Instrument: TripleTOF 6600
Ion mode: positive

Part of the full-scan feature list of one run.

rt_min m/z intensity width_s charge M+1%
0.57 122.081 3.3e5 5 - -
0.57 104.070 4.6e4 5 - -
0.57 156.076 2.6e4 5 - -
0.57 110.070 1.1e4 5 - -
0.63 919.272 4.9e4 7 1 20
0.63 1014.296 4.2e4 7 1 26
0.63 1109.321 3.8e4 6 1 37
0.63 917.274 3.6e4 7 1 21
0.63 1012.298 2.7e4 7 1 30
0.63 1113.315 2.2e4 6 1 25
0.63 1107.322 2.1e4 6 1 36
0.63 1018.290 1.8e4 7 1 21
0.63 923.264 1.5e4 7 1 19
0.63 828.239 1.2e4 6 1 17
0.63 1112.316 1.1e4 6 - -
0.64 727.225 7.5e4 8 1 14
0.64 824.247 5.3e4 8 1 17
0.64 537.176 5.3e4 8 1 11
0.64 442.151 5.2e4 8 1 9
0.64 632.200 5.0e4 8 1 13
0.64 822.249 4.7e4 7 1 17
0.64 155.079 4.2e4 9 - -
0.64 440.154 3.8e4 8 1 9
0.64 731.219 3.6e4 8 1 14
0.64 535.178 3.1e4 9 1 12
0.64 725.227 2.9e4 7 1 15
0.64 345.129 2.8e4 9 1 7
0.64 630.202 2.3e4 9 1 13
0.64 820.251 1.6e4 8 1 17
0.64 636.193 1.5e4 9 1 13
0.64 250.104 1.5e4 9 - -
0.64 157.076 1.3e4 9 - -
0.64 915.275 1.1e4 7 1 23
0.64 119.103 1.0e4 7 - -
0.65 308.089 1.2e5 4 1 11
0.79 235.201 1.4e5 3 1 11
0.90 285.624 1.2e4 3 2 28
1.00 267.063 1.4e6 4 1 8
1.00 249.051 2.0e5 5 1 9
1.00 555.097 1.9e5 4 1 19
1.00 533.116 1.1e5 3 1 18
1.00 571.062 8.4e4 4 1 19
1.00 587.034 6.0e4 3 1 19
1.00 592.163 3.3e4 4 1 20
1.00 654.189 3.2e4 3 1 22
1.00 586.027 3.0e4 3 - -
1.00 557.081 2.9e4 4 1 16
1.00 837.116 2.9e4 3 1 28
1.00 286.035 1.7e4 3 2 20
1.01 388.135 1.3e5 4 1 14
1.01 326.110 1.1e5 4 1 11
1.03 577.077 1.7e4 6 1 19
1.03 426.080 1.5e4 9 1 17
1.03 442.053 1.3e4 7 1 17
1.03 593.043 1.1e4 7 - -
1.05 188.126 1.6e4 4 1 11
1.11 304.156 1.3e4 5 1 12
1.12 309.237 5.4e4 5 1 15
1.18 305.009 2.8e4 13 1 10
1.19 185.940 2.7e6 4 1 2
1.19 571.062 1.7e5 7 1 18
1.19 289.043 9.8e4 10 1 10
1.19 245.474 1.4e4 5 - -
1.19 505.910 1.0e4 4 1 15
1.21 267.063 3.5e6 6 1 8
1.21 555.096 4.5e5 6 1 20
1.21 587.034 1.6e5 6 1 20
1.21 326.109 1.4e5 6 1 12
1.21 586.027 8.9e4 6 - -
1.21 370.871 1.8e4 4 - -
1.21 294.021 1.6e4 7 2 19
1.22 533.116 6.6e5 4 1 18
1.22 249.051 4.8e5 6 1 8
1.22 837.116 1.2e5 5 1 27
1.22 388.134 8.5e4 7 1 14
1.22 557.079 7.0e4 6 1 18
1.22 592.162 6.9e4 4 1 20
1.22 654.187 2.5e4 7 1 27
1.22 821.140 1.4e4 5 1 34
1.22 853.086 1.3e4 5 1 42
1.23 293.242 7.2e4 4 1 16
1.23 286.035 3.9e4 7 - -
1.28 375.233 3.6e4 4 1 17
1.28 262.150 2.5e4 4 1 12
1.36 293.243 1.0e5 5 1 13
1.36 448.275 4.6e4 4 1 21
1.36 224.641 3.7e4 5 2 21
1.36 234.144 2.1e4 3 1 11
1.36 347.227 1.7e4 3 1 16
1.47 618.944 1.6e4 3 1 41
1.47 314.692 1.5e4 4 1 6
1.50 327.866 4.0e4 5 3 51
1.50 491.294 1.3e4 5 2 54
1.50 246.151 1.2e4 5 2 16
1.50 322.190 1.1e4 5 3 47
1.51 448.274 3.4e4 4 1 21
1.51 691.299 2.3e4 5 1 58
1.51 236.641 2.1e4 5 2 24
1.51 472.274 1.2e4 4 1 22
1.53 224.641 4.2e4 4 2 24
1.53 347.227 2.3e4 4 1 17
1.53 234.144 2.0e4 4 1 10
1.64 293.243 3.3e5 6 1 14
1.64 691.300 3.4e4 4 1 62
1.64 199.179 1.3e4 4 1 11
1.65 315.225 8.2e4 14 1 14
1.66 304.156 1.0e4 6 1 18
1.83 281.050 1.4e4 119 1 25
1.84 297.081 1.6e4 113 1 27
1.95 306.172 2.7e4 5 1 19
2.13 293.243 1.3e5 6 1 14
2.13 315.225 1.0e5 6 1 14
2.20 285.128 3.5e4 5 2 26
2.33 268.485 1.8e4 5 3 44
2.34 319.146 1.0e4 5 2 32
2.36 313.145 8.4e4 5 2 29
2.36 625.279 1.4e4 4 1 30
2.37 186.112 2.6e5 5 1 8
2.37 306.172 8.6e4 5 1 18
2.47 273.656 2.3e5 4 2 25
2.47 546.300 1.0e4 4 1 28
2.48 346.173 1.7e4 3 2 35
2.63 346.172 6.7e4 3 2 28
2.66 388.216 1.4e4 4 1 17
2.73 286.918 1.1e5 4 1 1
2.73 382.221 9.9e4 4 3 52
2.73 287.169 5.5e4 4 - -
2.73 219.133 1.8e4 4 1 10
2.73 572.825 1.7e4 4 2 57
2.73 287.419 1.7e4 4 - -
2.76 309.676 1.6e4 3 2 33
2.83 262.135 4.1e4 3 2 25
2.83 255.649 3.4e4 3 2 26
2.83 397.206 1.4e4 3 1 20
2.83 289.160 1.3e4 3 1 12
2.83 436.228 1.2e4 3 1 20
2.87 322.190 2.6e4 3 3 50
2.89 324.194 2.1e4 4 3 52
2.94 284.492 1.8e4 3 3 47
2.95 286.164 3.4e4 6 1 14
2.96 359.680 2.0e4 3 2 34
2.96 402.192 1.2e4 7 1 25
2.98 353.683 1.0e5 3 2 22
2.98 353.934 5.4e4 3 1 1
2.98 471.241 4.6e4 3 3 66
2.99 141.957 1.5e4 21 1 8
3.01 281.148 1.4e4 4 1 16
3.05 265.833 9.9e4 4 3 35
3.05 398.246 8.6e4 4 1 12
3.05 398.746 2.0e4 5 2 52
3.05 301.185 1.8e4 4 1 14
3.05 260.157 1.6e4 4 3 41
3.05 341.702 1.1e4 4 2 36
3.06 233.149 2.6e4 4 1 12
3.06 368.143 1.3e4 3 1 18
3.07 485.186 3.3e4 4 1 21
3.10 382.807 9.5e4 4 1 2
3.10 478.256 4.7e4 4 2 36
3.10 478.506 2.9e4 4 1 4
3.10 383.207 2.5e4 4 - -
3.10 260.196 2.4e4 3 1 12
3.10 187.143 1.3e4 3 2 22
3.10 383.407 1.1e4 4 - -
3.10 373.278 1.1e4 3 1 19
3.12 340.827 1.2e5 3 3 44
3.12 354.165 7.3e4 3 1 16
3.12 383.007 3.1e4 5 1 2
3.12 319.173 2.7e4 4 3 40
3.12 319.340 1.6e4 4 3 31
3.12 510.734 1.2e4 3 2 54
3.17 253.641 4.0e4 3 2 24
3.17 375.233 2.1e4 3 1 17
3.17 258.645 1.7e4 3 - -
3.17 262.149 1.1e4 3 1 11
3.19 345.204 2.7e4 3 3 49
3.19 259.154 1.2e4 3 1 3
3.21 334.174 1.9e5 3 2 27
3.21 667.337 1.0e4 3 1 30
3.27 439.230 5.5e4 3 2 31
3.27 351.586 4.9e4 3 1 2
3.27 439.481 3.3e4 4 1 3
3.27 351.787 2.4e4 4 - -
3.27 351.987 1.5e4 4 - -
3.27 585.304 1.1e4 3 3 86
3.30 322.708 8.3e4 3 2 29
3.30 363.687 6.7e4 3 2 32
3.30 273.174 5.5e4 3 2 25
3.30 215.475 4.8e4 3 3 30
3.30 264.168 4.1e4 3 2 28
3.30 303.212 1.6e4 3 1 16
3.30 416.296 1.3e4 3 1 20
3.30 315.173 1.1e4 4 2 26
3.35 640.279 2.8e4 4 2 59
3.35 273.495 1.4e4 3 3 42
3.35 427.188 1.1e4 4 3 62
3.38 435.182 2.8e5 3 2 31
3.38 303.105 1.7e4 3 3 42
3.41 253.117 1.3e4 3 1 14
3.42 384.921 1.6e4 4 2 38
3.42 385.172 1.2e4 4 - -
3.45 280.128 2.3e4 4 1 11
3.48 264.161 5.2e4 3 3 35
3.48 395.736 4.6e4 3 2 36
3.48 348.877 2.7e4 3 3 53
3.48 261.909 2.1e4 3 - -
3.48 329.869 1.0e4 3 3 53
3.50 404.208 2.1e4 4 1 26
3.54 394.717 7.2e4 4 3 38
3.54 473.458 6.3e4 4 1 5
3.54 473.659 2.8e4 5 1 4
3.54 473.859 2.7e4 5 - -
3.54 394.884 2.7e4 5 3 43
3.54 338.472 1.9e4 4 - -
3.54 591.570 1.8e4 4 2 64
3.54 591.821 1.8e4 4 2 37
3.54 338.615 1.7e4 5 - -
3.54 474.059 1.2e4 5 - -
3.54 338.759 1.1e4 5 - -
3.56 389.237 1.6e4 4 1 19
3.57 258.169 6.4e4 4 2 23
3.57 244.657 3.3e4 4 2 25
3.57 402.244 2.3e4 4 1 19
3.61 352.185 6.2e4 3 3 48
3.61 362.187 3.2e4 3 2 36
3.61 527.772 1.3e4 3 2 54
3.64 377.197 1.0e5 3 3 49
3.64 278.893 3.0e4 3 2 18
3.64 279.144 1.7e4 3 - -
3.70 260.152 2.6e5 3 2 22
3.70 519.294 2.9e4 3 1 26
3.70 261.151 2.1e4 3 2 19
3.70 251.638 1.2e4 3 2 26
3.71 384.861 4.2e4 3 3 63
3.71 288.898 2.7e4 4 2 25
3.71 461.233 1.2e4 4 - -
3.72 288.174 2.2e5 3 - -
3.72 462.253 3.3e4 3 1 21
3.72 267.133 2.4e4 3 1 15
3.72 575.337 1.9e4 3 - -
3.74 339.184 2.4e4 4 2 35
3.74 296.843 1.3e4 3 3 43
3.75 288.664 1.5e5 2 2 25
3.75 292.669 2.9e4 4 2 23
3.75 576.316 1.4e4 3 1 29
3.75 359.263 1.1e4 7 1 19
3.79 348.176 7.4e4 4 1 15
3.81 356.521 6.7e5 3 3 43
3.81 534.276 1.1e5 3 2 52
3.81 359.193 1.1e5 3 3 43
3.81 484.742 4.4e4 3 2 46
3.81 538.282 1.9e4 3 2 46
3.81 369.169 1.5e4 3 3 53
3.81 427.228 1.4e4 3 2 45
3.81 277.129 1.0e4 3 - -
3.82 406.223 2.7e4 4 1 24
3.84 1041.433 1.7e4 4 3 154
3.84 781.578 1.1e4 4 1 8
3.85 310.139 1.3e5 4 1 14
3.85 429.726 3.6e4 3 2 43
3.85 281.145 2.4e4 3 3 44
3.85 987.415 2.3e4 3 3 116
3.85 286.820 1.7e4 3 3 51
3.85 919.722 1.0e4 4 3 120
3.88 331.525 1.1e5 3 3 41
3.88 496.783 2.4e4 3 2 50
3.89 460.239 6.2e4 3 1 20
3.90 576.232 3.3e4 4 2 55
3.92 338.171 2.5e5 3 1 16
3.93 406.224 3.2e4 4 1 23
3.95 279.144 1.1e4 4 1 16
3.96 310.676 1.1e5 4 2 26
3.97 295.165 1.7e5 4 1 15
4.04 361.185 1.6e4 4 1 7
4.04 361.385 1.2e4 5 1 4
4.08 295.093 1.1e4 3 1 11
4.10 280.663 9.2e4 3 2 25
4.10 461.247 1.1e4 3 1 27
4.13 406.223 1.8e4 5 1 22
4.13 294.631 1.0e4 3 2 39
4.14 393.727 3.3e5 3 2 31
4.14 350.516 1.6e4 4 3 54
4.14 275.469 1.1e4 3 3 41
4.15 396.211 1.3e4 3 2 39
4.15 396.462 1.1e4 3 - -
4.21 272.176 1.1e4 3 2 25
4.22 281.184 2.2e5 3 2 25
4.22 448.274 4.1e4 4 1 20
4.22 430.223 3.4e4 27 3 61
4.22 561.357 2.2e4 4 1 28
4.22 347.227 1.7e4 4 1 17
4.25 662.339 7.5e4 3 2 55
4.25 406.223 2.2e4 4 1 23
4.25 441.895 1.8e4 3 3 67
4.25 383.447 1.2e4 4 2 38
4.26 471.735 4.2e5 3 2 37
4.26 377.883 9.1e4 3 3 54
4.26 327.474 3.5e4 3 3 45
4.26 566.320 1.9e4 3 2 55
4.26 490.707 1.1e4 3 2 46
4.26 482.723 1.1e4 3 2 46
4.31 350.721 1.6e5 3 2 30
4.31 541.269 1.5e5 4 2 42
4.31 377.690 1.0e5 3 1 8
4.31 373.830 1.0e4 4 3 51
4.32 410.874 2.7e4 3 3 63
4.35 424.895 1.6e5 4 3 56
4.35 636.837 2.3e4 4 2 65
4.35 546.300 1.9e4 4 2 56
4.37 583.219 2.6e4 3 1 25
4.42 755.359 8.7e4 3 1 16
4.42 755.693 5.9e4 4 1 11
4.42 756.027 3.3e4 4 1 7
4.42 390.680 2.4e4 3 2 37
4.42 566.770 2.1e4 4 2 51
4.42 567.021 1.7e4 4 - -
4.42 576.257 1.1e4 4 2 55
4.42 576.508 1.1e4 4 - -
4.43 406.223 1.4e4 9 1 23
4.44 421.495 1.2e4 4 2 44
4.54 406.553 1.9e4 3 3 59
4.57 323.939 3.5e5 4 1 2
4.57 324.190 1.8e5 4 1 1
4.57 431.582 1.6e5 4 3 59
4.57 397.899 2.1e4 4 3 64
4.57 646.866 1.6e4 4 2 70
4.57 348.876 1.5e4 4 3 49
4.58 324.441 6.0e4 4 - -
4.58 324.691 2.0e4 4 - -
4.58 394.217 1.6e4 4 2 43
4.60 507.735 3.6e4 3 2 46
4.61 429.737 9.3e4 3 2 53
4.61 517.227 4.6e4 4 1 27
4.61 440.726 1.8e4 3 2 41
4.61 299.476 1.3e4 3 3 42
4.61 448.709 1.1e4 4 2 55
4.64 414.672 9.5e4 4 2 33
4.64 828.335 4.7e4 4 1 35
4.64 433.644 2.5e4 4 2 39
4.64 425.661 2.5e4 4 2 42
4.64 289.432 1.7e4 4 3 41
4.64 663.255 1.3e4 4 1 27
4.64 441.630 1.2e4 4 2 38
4.68 712.660 3.0e4 4 3 84
4.69 382.692 6.6e4 3 2 31
4.69 764.376 3.6e4 3 1 32
4.69 528.210 2.7e4 4 1 25
4.69 393.682 1.9e4 3 2 39
4.69 401.665 1.6e4 3 2 35
4.72 405.698 4.6e5 3 2 35
4.72 390.839 4.7e4 4 3 60
4.72 283.450 2.0e4 4 3 39
4.72 810.385 1.9e4 3 1 40
4.73 344.492 1.5e4 3 3 52
4.75 413.762 3.2e4 17 2 49
4.76 276.178 9.7e4 17 3 45
4.76 283.686 1.8e4 17 2 32
4.76 357.220 1.7e4 17 2 41
4.80 538.604 1.2e6 4 3 67
4.80 807.400 1.4e5 4 2 77
4.80 537.271 8.9e4 4 2 52
4.80 413.692 5.7e4 5 2 40
4.80 417.683 2.9e4 4 2 43
4.80 551.251 2.8e4 4 3 85
4.80 404.203 2.7e4 4 2 41
4.80 545.928 2.5e4 4 3 88
4.80 404.455 2.2e4 4 - -
4.80 417.934 2.0e4 4 2 31
4.80 870.479 1.9e4 6 1 49
4.80 417.432 1.8e4 4 1 35
4.80 410.195 1.6e4 4 2 32
4.80 556.241 1.5e4 4 3 146
4.80 409.696 1.1e4 4 - -
4.80 818.389 1.1e4 4 2 87
4.80 358.517 1.0e4 5 3 54
4.82 654.307 1.3e5 3 1 31
4.82 327.658 4.1e4 4 2 35
4.82 413.942 3.3e4 4 - -
4.82 473.233 3.2e4 3 - -
4.82 346.631 2.4e4 4 2 32
4.82 557.607 2.0e4 4 3 76
4.83 396.923 2.4e5 4 2 37
4.83 397.173 1.6e5 4 2 27
4.83 528.893 1.3e5 4 3 78
4.83 792.835 2.1e4 3 2 87
4.83 401.171 1.5e4 4 2 27
4.83 182.079 1.4e4 5 1 10
4.85 635.301 5.1e4 4 1 34
4.85 474.225 2.3e4 3 - -
4.85 592.527 1.9e4 4 2 39
4.85 474.022 1.9e4 4 1 7
4.85 318.155 1.7e4 4 2 42
4.85 592.276 1.7e4 4 2 84
4.85 400.920 1.7e4 4 2 49
4.85 474.423 1.5e4 4 - -
4.85 454.227 1.2e4 4 1 31
4.85 309.149 1.1e4 4 2 38
4.89 332.217 4.0e4 3 1 16
4.90 585.289 6.9e5 4 3 66
4.90 597.935 1.7e4 4 3 82
4.90 508.274 1.2e4 3 1 26
